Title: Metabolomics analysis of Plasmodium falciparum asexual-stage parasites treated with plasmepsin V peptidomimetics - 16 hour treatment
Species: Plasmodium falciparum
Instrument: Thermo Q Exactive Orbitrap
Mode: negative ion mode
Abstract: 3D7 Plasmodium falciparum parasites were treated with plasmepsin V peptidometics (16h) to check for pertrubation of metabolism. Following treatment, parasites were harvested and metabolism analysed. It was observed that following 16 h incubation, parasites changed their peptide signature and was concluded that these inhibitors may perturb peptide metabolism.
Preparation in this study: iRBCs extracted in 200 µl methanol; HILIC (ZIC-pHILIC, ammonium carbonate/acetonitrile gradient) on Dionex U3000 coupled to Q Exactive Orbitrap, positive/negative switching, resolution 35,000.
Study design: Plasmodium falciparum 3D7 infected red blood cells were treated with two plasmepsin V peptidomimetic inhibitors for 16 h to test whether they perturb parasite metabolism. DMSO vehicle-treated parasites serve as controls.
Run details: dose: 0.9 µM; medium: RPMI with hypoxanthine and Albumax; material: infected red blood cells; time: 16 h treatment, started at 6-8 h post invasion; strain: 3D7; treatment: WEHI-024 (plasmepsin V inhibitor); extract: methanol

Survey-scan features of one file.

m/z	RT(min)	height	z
228.969	2.02	6.2e4	-
130.087	2.02	5.9e4	-
314.918	2.03	1.1e5	-
661.452	2.03	6.8e4	-
633.799	2.03	6.6e4	-
630.834	2.03	5.9e4	-
123.902	2.05	1.6e5	-
738.114	2.05	8.8e4	-
548.825	2.05	7.5e4	-
822.755	2.06	1.0e5	-
622.318	2.06	5.5e4	-
855.728	2.08	1.1e5	-
723.460	2.08	7.6e4	-
683.820	2.08	6.8e4	-
931.192	2.08	5.4e4	-
845.228	2.10	1.2e5	2
972.683	2.10	7.0e4	-
842.762	2.10	6.7e4	-
895.370	2.11	1.3e5	-
188.911	2.11	1.3e5	-
228.894	2.11	9.7e4	-
811.762	2.11	8.8e4	-
652.816	2.11	8.4e4	-
294.938	2.11	7.4e4	-
122.977	2.13	8.9e4	-
599.832	2.13	6.8e4	-
727.781	2.13	6.7e4	-
906.738	2.13	6.3e4	-
504.859	2.13	6.2e4	-
719.264	2.14	1.2e5	-
966.014	2.14	9.2e4	-
379.889	2.14	8.1e4	-
992.689	2.14	6.5e4	-
1116.640	2.14	6.5e4	-
557.295	2.16	8.3e4	-
297.153	2.16	6.6e4	-
121.030	2.16	6.1e4	-
760.095	2.16	6.0e4	-
100.997	2.18	7.6e4	-
100.993	2.18	7.3e4	-
238.109	2.18	7.0e4	-
184.997	2.18	5.4e4	-
122.000	2.19	9.6e4	-
122.983	2.19	9.3e4	-
228.901	2.19	7.4e4	-
144.111	2.19	5.3e4	-
199.170	2.21	9.7e4	-
1071.977	2.21	7.0e4	-
683.774	2.21	6.6e4	-
961.694	2.21	6.0e4	-
526.832	2.22	2.5e5	-
679.505	2.22	1.1e5	-
783.463	2.22	8.3e4	-
702.793	2.22	5.3e4	-
228.887	2.24	8.1e4	-
185.112	2.24	5.3e4	-
188.916	2.27	1.0e5	-
312.011	2.27	6.0e4	-
1107.301	2.27	5.6e4	-
537.832	2.29	1.7e5	-
886.727	2.30	1.1e5	-
1001.336	2.30	8.9e4	-
630.835	2.30	6.8e4	-
972.683	2.30	6.6e4	-
655.289	2.30	5.4e4	-
560.317	2.32	1.0e5	-
100.978	2.32	7.8e4	-
115.076	2.32	7.0e4	-
732.762	2.32	6.6e4	-
686.781	2.35	8.7e4	-
100.973	2.35	7.4e4	-
825.061	2.35	6.2e4	-
188.968	2.37	1.2e5	-
613.300	2.37	1.2e5	-
188.909	2.37	1.1e5	-
228.970	2.37	9.6e4	-
939.704	2.37	9.4e4	-
1049.985	2.37	8.0e4	-
100.997	2.37	8.0e4	-
228.888	2.37	7.6e4	-
122.982	2.37	7.5e4	-
700.483	2.37	5.4e4	-
1089.639	2.38	9.8e4	-
325.904	2.38	8.6e4	-
724.776	2.38	7.5e4	-
853.752	2.38	5.7e4	-
829.423	2.38	5.7e4	-
495.842	2.40	1.1e5	-
758.777	2.40	1.1e5	-
944.026	2.40	1.0e5	-
800.774	2.40	9.7e4	-
641.825	2.40	8.9e4	-
212.075	2.42	6.6e4	-
754.418	2.43	1.0e5	-
91.639	2.45	8.7e4	-
719.097	2.45	8.5e4	-
860.384	2.45	6.7e4	-
100.974	2.45	5.3e4	-
813.736	2.46	1.0e5	-
188.962	2.46	9.8e4	-
864.724	2.46	9.1e4	-
767.750	2.46	9.0e4	-
825.230	2.46	8.6e4	-
789.783	2.46	7.6e4	-
1116.640	2.46	7.3e4	-
762.485	2.46	7.1e4	-
206.930	2.46	5.7e4	-
599.834	2.48	1.1e5	-
122.951	2.48	6.8e4	-
294.938	2.48	6.0e4	-
1142.621	2.50	1.4e5	-
702.792	2.50	9.2e4	-
705.800	2.50	8.1e4	-
256.236	2.50	7.7e4	-
228.893	2.50	7.2e4	-
739.434	2.50	6.2e4	3
601.806	2.51	1.9e5	-
303.909	2.51	1.2e5	-
663.807	2.51	1.1e5	-
719.264	2.53	1.4e5	-
727.781	2.53	1.0e5	-
811.762	2.53	9.4e4	-
325.904	2.53	8.4e4	-
772.748	2.53	7.7e4	-
931.192	2.53	5.8e4	-
864.735	2.54	9.4e4	-
906.737	2.54	5.9e4	-
188.973	2.56	6.8e4	-
730.787	2.56	6.7e4	-
524.869	2.58	6.5e4	-
228.977	2.58	5.8e4	-
579.276	2.59	6.2e4	-
772.247	2.61	1.2e5	-
826.731	2.61	1.0e5	-
474.315	2.64	9.3e4	-
760.096	2.64	5.9e4	-
683.821	2.66	6.2e4	-
119.050	2.66	6.1e4	-
146.980	2.67	1.0e5	-
188.916	2.67	9.3e4	-
91.639	2.67	8.0e4	-
228.901	2.67	7.6e4	-
762.485	2.67	6.9e4	-
100.976	2.67	6.1e4	-
220.147	2.67	5.9e4	-
122.955	2.67	5.4e4	-
610.826	2.69	1.3e5	-
273.925	2.69	9.7e4	-
732.429	2.69	8.9e4	-
719.097	2.69	7.8e4	-
228.913	2.69	7.6e4	-
547.828	2.69	7.5e4	-
838.060	2.70	1.8e5	-
1085.311	2.70	7.3e4	-
269.928	2.70	6.9e4	-
886.728	2.72	1.1e5	-
235.170	2.72	6.2e4	-
932.694	2.72	5.8e4	-
228.908	2.74	1.3e5	-
878.211	2.74	9.6e4	-
508.837	2.74	9.5e4	-
420.878	2.75	8.3e4	-
724.774	2.75	7.2e4	-
129.056	2.75	6.5e4	-
122.958	2.77	1.1e5	-
100.979	2.77	8.8e4	-
206.047	2.77	8.4e4	-
746.755	2.77	8.0e4	-
792.745	2.77	6.3e4	-
334.918	2.77	6.0e4	-
537.833	2.78	1.6e5	-
864.737	2.78	9.0e4	-
1120.633	2.78	8.4e4	-
1037.659	2.78	6.9e4	-
164.964	2.78	5.4e4	-
652.814	2.80	9.7e4	-
580.314	2.80	9.0e4	-
780.761	2.82	1.4e5	-
758.772	2.82	8.9e4	-
939.706	2.82	8.1e4	-
163.994	2.82	5.6e4	-
621.816	2.83	1.9e5	-
122.977	2.83	8.7e4	-
105.936	2.83	5.9e4	-
732.094	2.85	2.2e5	-
188.968	2.85	1.5e5	-
188.906	2.85	1.3e5	-
228.970	2.85	1.1e5	-
100.996	2.85	1.0e5	-
122.983	2.85	9.3e4	-
125.900	2.85	8.9e4	-
747.790	2.85	8.0e4	-
633.300	2.85	7.3e4	2
845.228	2.85	6.7e4	-
948.728	2.85	5.5e4	-
442.864	2.86	1.3e5	-
811.763	2.86	9.8e4	-
560.818	2.86	8.0e4	-
944.361	2.88	5.9e4	-
1001.335	2.89	1.1e5	-
122.958	2.89	8.4e4	-
906.737	2.89	7.7e4	-
1071.978	2.89	6.8e4	-
379.889	2.89	6.7e4	-
250.036	2.89	6.3e4	-
485.854	2.91	9.3e4	-
853.753	2.91	8.4e4	-
813.736	2.93	1.3e5	-
515.850	2.93	1.3e5	-
719.765	2.93	9.7e4	-
122.951	2.93	9.5e4	-
100.973	2.93	8.2e4	-
504.860	2.93	6.7e4	-
898.209	2.93	6.4e4	-
783.463	2.94	7.2e4	-
951.195	2.94	5.6e4	-
895.369	2.96	1.1e5	-
228.901	2.96	7.5e4	-
580.815	2.97	1.0e5	-
1248.585	2.97	1.0e5	-
769.773	2.97	1.0e5	-
931.191	2.97	7.4e4	-
992.693	2.97	7.1e4	-
441.891	2.97	6.0e4	-
732.429	2.97	5.9e4	-
91.022	2.97	5.7e4	-
228.913	2.99	8.7e4	-
838.394	2.99	7.6e4	-
1116.636	2.99	6.5e4	-
666.282	3.01	1.2e5	-
747.789	3.01	9.7e4	-
845.732	3.01	7.1e4	-
860.386	3.01	6.3e4	-
212.075	3.01	5.8e4	-
860.050	3.02	1.5e5	-
643.798	3.02	1.2e5	-
758.780	3.02	1.2e5	-
101.061	3.02	1.0e5	-
1085.311	3.02	9.0e4	-
817.400	3.02	7.8e4	-
803.071	3.02	6.0e4	-
295.406	3.04	1.7e5	-
661.452	3.04	1.0e5	-
738.113	3.04	8.0e4	-
972.686	3.04	7.4e4	-
100.993	3.04	6.6e4	-
736.798	3.05	1.0e5	-
724.775	3.05	9.1e4	-
864.730	3.05	8.8e4	-
630.834	3.05	7.2e4	-
898.209	3.07	6.7e4	-
236.105	3.07	6.0e4	-
168.962	3.09	9.6e4	-
944.024	3.10	1.4e5	-
1003.670	3.10	1.2e5	-
754.420	3.10	8.7e4	-
163.964	3.10	6.6e4	-
767.749	3.10	6.3e4	-
142.982	3.10	6.0e4	-
961.691	3.10	5.9e4	-
727.781	3.12	1.1e5	-
979.344	3.12	9.6e4	-
739.763	3.12	9.5e4	-
547.827	3.12	8.0e4	-
919.699	3.12	5.9e4	-
228.976	3.13	9.3e4	-
1107.298	3.13	8.6e4	-
141.982	3.13	8.4e4	-
188.916	3.13	8.1e4	-
694.809	3.15	1.1e5	-
845.229	3.15	9.4e4	-
122.958	3.15	8.5e4	-
746.756	3.15	7.9e4	-
874.050	3.15	7.5e4	-
154.087	3.15	7.3e4	-
878.211	3.15	6.7e4	-
441.891	3.15	5.4e4	-
714.814	3.15	5.4e4	-
228.894	3.17	8.9e4	-
504.859	3.17	6.1e4	-
207.139	3.17	5.3e4	-
579.275	3.18	5.9e4	-
122.977	3.20	9.3e4	-
100.993	3.20	6.6e4	-
866.720	3.21	1.1e5	-
762.485	3.21	6.3e4	-
853.753	3.21	5.8e4	-
188.922	3.23	1.7e5	-
188.954	3.23	1.6e5	-
674.799	3.23	1.5e5	-
719.264	3.23	1.2e5	-
557.842	3.23	9.4e4	-
822.755	3.23	9.2e4	-
100.979	3.23	7.8e4	-
931.192	3.23	5.9e4	-
100.998	3.23	5.8e4	-
294.968	3.23	5.4e4	-
169.098	3.25	1.5e5	-
614.802	3.25	1.2e5	-
730.786	3.25	1.0e5	-
91.639	3.25	8.7e4	-
1037.655	3.25	7.6e4	-
984.176	3.25	7.5e4	-
939.704	3.25	7.1e4	-
705.799	3.26	1.1e5	-
228.913	3.26	1.0e5	-
648.119	3.26	9.3e4	-
1049.990	3.26	8.2e4	-
560.818	3.26	7.5e4	-
719.432	3.26	6.7e4	-
948.730	3.26	6.3e4	-
700.484	3.26	5.9e4	-
686.281	3.28	1.1e5	2
102.990	3.28	1.0e5	-
122.958	3.28	8.1e4	-
738.114	3.29	7.5e4	-
1071.980	3.29	6.1e4	-
473.859	3.31	1.4e5	-
1089.637	3.31	1.0e5	-
96.970	3.31	8.1e4	-
548.826	3.33	1.0e5	-
932.696	3.33	7.0e4	-
697.108	3.33	6.7e4	-
274.926	3.33	6.6e4	-
228.973	3.34	1.3e5	-
772.246	3.34	1.2e5	-
825.230	3.34	1.1e5	-
122.983	3.34	1.0e5	-
100.998	3.34	8.8e4	-
381.203	3.34	8.5e4	-
188.905	3.34	8.2e4	-
732.427	3.34	7.1e4	-
122.949	3.34	6.9e4	-
143.071	3.34	6.4e4	-
641.825	3.34	5.8e4	-
188.957	3.36	1.8e5	-
610.826	3.36	1.3e5	-
224.166	3.36	9.9e4	-
803.071	3.36	6.5e4	-
188.925	3.37	1.5e5	-
833.745	3.37	1.2e5	-
719.764	3.37	1.1e5	-
895.370	3.37	1.0e5	-
845.731	3.37	7.9e4	-
325.904	3.37	7.6e4	-
312.011	3.37	7.6e4	-
666.781	3.37	7.5e4	-
206.930	3.37	7.1e4	-
860.049	3.39	1.8e5	-
855.728	3.39	1.2e5	-
652.817	3.39	1.0e5	-
792.248	3.39	1.0e5	2
1142.618	3.39	1.0e5	-
842.762	3.39	7.1e4	-
1120.633	3.39	5.9e4	-
838.061	3.41	1.8e5	-
188.911	3.41	1.3e5	-
303.909	3.41	1.2e5	-
736.798	3.41	1.1e5	-
580.314	3.41	1.0e5	-
100.975	3.41	8.2e4	-
122.953	3.42	9.4e4	-
294.938	3.42	8.8e4	-
188.962	3.42	8.1e4	-
112.986	3.45	8.2e4	-
168.962	3.45	8.0e4	-
171.139	3.47	9.4e4	-
233.103	3.47	9.2e4	-
325.668	3.50	1.6e5	-
524.377	3.52	2.2e5	2
318.660	3.52	7.8e4	-
92.503	3.53	1.3e5	-
1002.254	3.53	1.2e5	-
536.883	3.53	1.0e5	-
239.140	3.53	9.6e4	-
794.509	3.55	1.8e5	-
750.524	3.55	1.8e5	-
1044.441	3.55	1.5e5	-
872.504	3.55	1.5e5	-
1007.731	3.55	1.4e5	-
853.485	3.55	1.2e5	-
85.950	3.55	8.8e4	-
515.331	3.56	3.2e5	-
986.756	3.56	2.3e5	-
714.479	3.56	2.2e5	-
879.502	3.56	2.2e5	1
726.516	3.56	1.9e5	-
339.182	3.56	1.2e5	-
535.876	3.56	1.0e5	-
453.335	3.58	3.2e5	-
1022.458	3.58	3.1e5	-
359.229	3.58	2.8e5	-
568.263	3.58	2.6e5	-
767.489	3.58	2.6e5	1
821.535	3.58	2.6e5	-
983.735	3.58	2.2e5	-
1001.253	3.58	2.1e5	-
402.746	3.58	2.0e5	-
347.229	3.58	1.8e5	-
381.203	3.58	1.7e5	-
